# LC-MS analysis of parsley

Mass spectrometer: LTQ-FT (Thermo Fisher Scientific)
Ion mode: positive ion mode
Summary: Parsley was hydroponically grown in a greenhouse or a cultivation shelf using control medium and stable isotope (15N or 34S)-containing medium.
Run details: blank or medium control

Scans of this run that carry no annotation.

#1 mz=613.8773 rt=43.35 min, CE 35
{236.9316, 28%}; {357.0542, 32%}; {470.3486, 54%}; {511.4389, 26%}; {533.9755, 46%}
{553.0809, 19%}; {555.6467, 25%}; {567.9869, 85%}; {595.2480, 100%}; {596.4310, 50%}

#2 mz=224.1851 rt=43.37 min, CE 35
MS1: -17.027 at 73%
{182.9083, 91%}; {206.1026, 7%}; {207.0816, 100%}; {208.0791, 9%}

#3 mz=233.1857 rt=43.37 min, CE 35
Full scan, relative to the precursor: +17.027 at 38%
{188.0300, 100%}; {191.9225, 11%}; {215.1709, 7%}

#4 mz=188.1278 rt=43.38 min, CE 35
{169.9888, 100%}

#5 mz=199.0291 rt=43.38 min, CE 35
{67.0054, 20%}; {68.9353, 42%}; {72.0165, 18%}; {78.9702, 17%}; {80.9598, 47%}
{82.9955, 100%}; {93.0225, 43%}; {95.0060, 47%}; {95.9852, 14%}; {96.9143, 88%}
{99.8961, 37%}; {106.9251, 47%}; {110.9572, 57%}; {113.9549, 23%}; {121.0529, 52%}
{125.0152, 18%}; {128.0470, 25%}; {135.1024, 14%}; {139.0631, 14%}; {157.8408, 72%}
{163.1536, 28%}; {181.0644, 42%}

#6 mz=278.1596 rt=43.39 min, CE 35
{106.0885, 7%}; {115.8732, 5%}; {132.9099, 4%}; {148.1508, 5%}; {167.0490, 11%}
{186.1244, 5%}; {200.8710, 6%}; {203.9830, 6%}; {215.0787, 16%}; {219.1723, 23%}
{221.0836, 8%}; {229.1154, 5%}; {232.2233, 40%}; {234.1739, 15%}; {235.0219, 25%}
{236.2031, 77%}; {237.0269, 66%}; {242.0677, 30%}; {242.9070, 20%}; {249.9973, 11%}
{260.1626, 100%}; {260.9933, 32%}

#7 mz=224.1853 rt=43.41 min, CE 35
{182.8356, 82%}; {200.9425, 4%}; {206.0744, 6%}; {207.0571, 100%}; {208.1089, 10%}

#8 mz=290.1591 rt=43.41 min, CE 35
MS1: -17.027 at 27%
{169.0341, 9%}; {184.9552, 6%}; {226.9030, 32%}; {248.8222, 3%}; {254.9808, 6%}
{273.0590, 100%}

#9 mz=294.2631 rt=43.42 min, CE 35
{230.9388, 3%}; {249.0986, 100%}; {276.1086, 6%}; {277.1085, 4%}

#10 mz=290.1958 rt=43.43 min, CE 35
{168.9375, 7%}; {226.9286, 26%}; {244.2178, 3%}; {245.1009, 6%}; {272.8574, 100%}

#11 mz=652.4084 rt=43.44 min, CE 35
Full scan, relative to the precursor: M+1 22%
{547.2781, 3%}; {591.3123, 5%}; {617.1558, 4%}; {635.2462, 100%}

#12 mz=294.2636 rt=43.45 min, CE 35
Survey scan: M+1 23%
{249.0150, 100%}; {252.9484, 3%}; {276.2287, 7%}

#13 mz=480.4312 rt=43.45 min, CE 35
{167.8087, 48%}; {181.1665, 51%}; {231.0005, 28%}; {282.2685, 39%}; {283.2469, 34%}
{297.1920, 97%}; {310.1544, 31%}; {347.7326, 37%}; {382.2424, 28%}; {384.2270, 76%}
{390.1993, 44%}; {420.8342, 34%}; {434.6989, 100%}; {462.2586, 50%}; {463.2658, 48%}
{464.0871, 31%}

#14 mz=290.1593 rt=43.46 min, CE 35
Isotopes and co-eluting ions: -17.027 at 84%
{169.0385, 13%}; {226.9929, 38%}; {245.0529, 7%}; {273.1060, 100%}

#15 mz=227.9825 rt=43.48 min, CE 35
{186.9642, 100%}; {209.0966, 6%}; {210.1301, 6%}; {211.0613, 3%}

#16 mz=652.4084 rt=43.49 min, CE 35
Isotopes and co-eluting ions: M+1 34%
{265.1199, 3%}; {397.3325, 5%}; {547.3096, 4%}; {635.1999, 100%}

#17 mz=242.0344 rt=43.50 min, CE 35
{94.9514, 9%}; {109.0508, 8%}; {112.9628, 3%}; {135.1527, 6%}; {141.0853, 7%}
{149.9662, 7%}; {163.1517, 9%}; {182.9529, 10%}; {185.2076, 3%}; {188.0942, 5%}
{196.9057, 5%}; {199.1672, 4%}; {200.8874, 100%}; {205.2397, 27%}; {206.1777, 11%}
{223.1464, 40%}; {224.1773, 36%}; {225.0966, 7%}

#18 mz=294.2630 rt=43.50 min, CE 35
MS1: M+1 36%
{230.9352, 5%}; {248.9679, 100%}; {252.9256, 4%}; {276.1523, 9%}

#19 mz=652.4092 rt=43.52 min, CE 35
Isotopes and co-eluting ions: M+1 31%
{635.2614, 100%}

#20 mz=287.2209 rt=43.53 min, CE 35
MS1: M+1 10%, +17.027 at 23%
{88.0965, 6%}; {124.8950, 4%}; {155.0505, 6%}; {174.9450, 27%}; {176.8142, 14%}
{178.9207, 4%}; {184.9901, 4%}; {186.0209, 8%}; {197.0658, 6%}; {199.0602, 3%}
{202.1903, 5%}; {203.0570, 6%}; {213.0149, 8%}; {222.9838, 3%}; {224.9263, 26%}
{227.1964, 3%}; {231.2386, 5%}; {241.2159, 10%}; {242.1494, 12%}; {246.0306, 26%}
{269.1265, 100%}; {269.9583, 8%}

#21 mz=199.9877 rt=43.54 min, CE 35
{158.8597, 100%}

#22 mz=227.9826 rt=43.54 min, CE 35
{186.9013, 100%}; {209.1212, 3%}; {210.0878, 5%}

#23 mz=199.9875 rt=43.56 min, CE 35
{158.8653, 100%}

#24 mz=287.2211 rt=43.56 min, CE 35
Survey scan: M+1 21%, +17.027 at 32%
{90.0182, 7%}; {92.9093, 5%}; {94.9148, 4%}; {110.9849, 21%}; {125.0166, 11%}
{148.9771, 7%}; {162.9423, 9%}; {175.0537, 28%}; {179.0730, 5%}; {187.1202, 20%}
{189.1890, 9%}; {199.1169, 15%}; {213.0993, 16%}; {217.1872, 5%}; {223.0385, 19%}
{224.9490, 18%}; {231.1815, 11%}; {241.1655, 11%}; {245.8206, 43%}; {264.1909, 10%}
{269.1099, 100%}; {270.1930, 17%}

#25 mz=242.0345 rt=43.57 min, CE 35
{82.9917, 5%}; {87.9865, 5%}; {92.8838, 4%}; {109.0523, 14%}; {113.1019, 5%}
{120.8785, 7%}; {122.9289, 6%}; {135.0014, 14%}; {148.0621, 5%}; {149.1835, 10%}
{163.1659, 4%}; {178.1892, 4%}; {183.1315, 6%}; {188.0827, 4%}; {196.2261, 12%}
{200.8275, 100%}; {205.1506, 26%}; {206.1279, 10%}; {218.8178, 4%}; {220.9737, 6%}
{223.1245, 42%}; {224.0899, 69%}

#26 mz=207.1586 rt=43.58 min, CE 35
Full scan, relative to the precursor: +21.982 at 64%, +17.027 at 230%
{89.0413, 20%}; {133.0613, 44%}; {145.0461, 26%}; {150.9635, 100%}; {189.0758, 5%}

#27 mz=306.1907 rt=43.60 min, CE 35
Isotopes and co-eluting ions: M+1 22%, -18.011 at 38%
{110.8626, 6%}; {115.1444, 13%}; {130.9762, 8%}; {137.8920, 15%}; {139.1164, 9%}
{143.0294, 11%}; {153.9423, 9%}; {165.0874, 9%}; {168.9818, 16%}; {184.1925, 13%}
{225.1698, 7%}; {231.7897, 10%}; {243.1666, 58%}; {260.1915, 49%}; {261.1693, 39%}
{264.9833, 46%}; {266.2658, 12%}; {271.2416, 20%}; {276.2559, 6%}; {282.9059, 10%}
{288.0352, 71%}; {289.0544, 100%}

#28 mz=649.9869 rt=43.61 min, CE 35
{299.0168, 17%}; {321.9128, 16%}; {401.0610, 16%}; {502.1660, 14%}; {505.1069, 54%}
{517.1751, 12%}; {536.9758, 11%}; {570.0626, 55%}; {587.3111, 14%}; {593.0813, 21%}
{604.2025, 26%}; {605.6196, 32%}; {611.3439, 11%}; {632.1225, 100%}

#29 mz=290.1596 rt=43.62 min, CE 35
{169.0306, 8%}; {227.0326, 35%}; {254.7902, 4%}; {272.1911, 20%}; {273.0587, 100%}

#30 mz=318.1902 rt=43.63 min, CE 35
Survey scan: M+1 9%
{116.0967, 8%}; {137.1079, 21%}; {168.8586, 9%}; {177.0697, 31%}; {184.9091, 13%}
{199.1336, 24%}; {221.0895, 29%}; {229.1675, 23%}; {237.0222, 20%}; {255.0582, 68%}
{259.0585, 12%}; {262.2781, 12%}; {269.1020, 13%}; {271.0944, 10%}; {271.9220, 15%}
{272.9062, 35%}; {276.8760, 41%}; {282.2099, 34%}; {287.1850, 25%}; {294.9770, 10%}
{300.1435, 100%}; {301.0320, 43%}
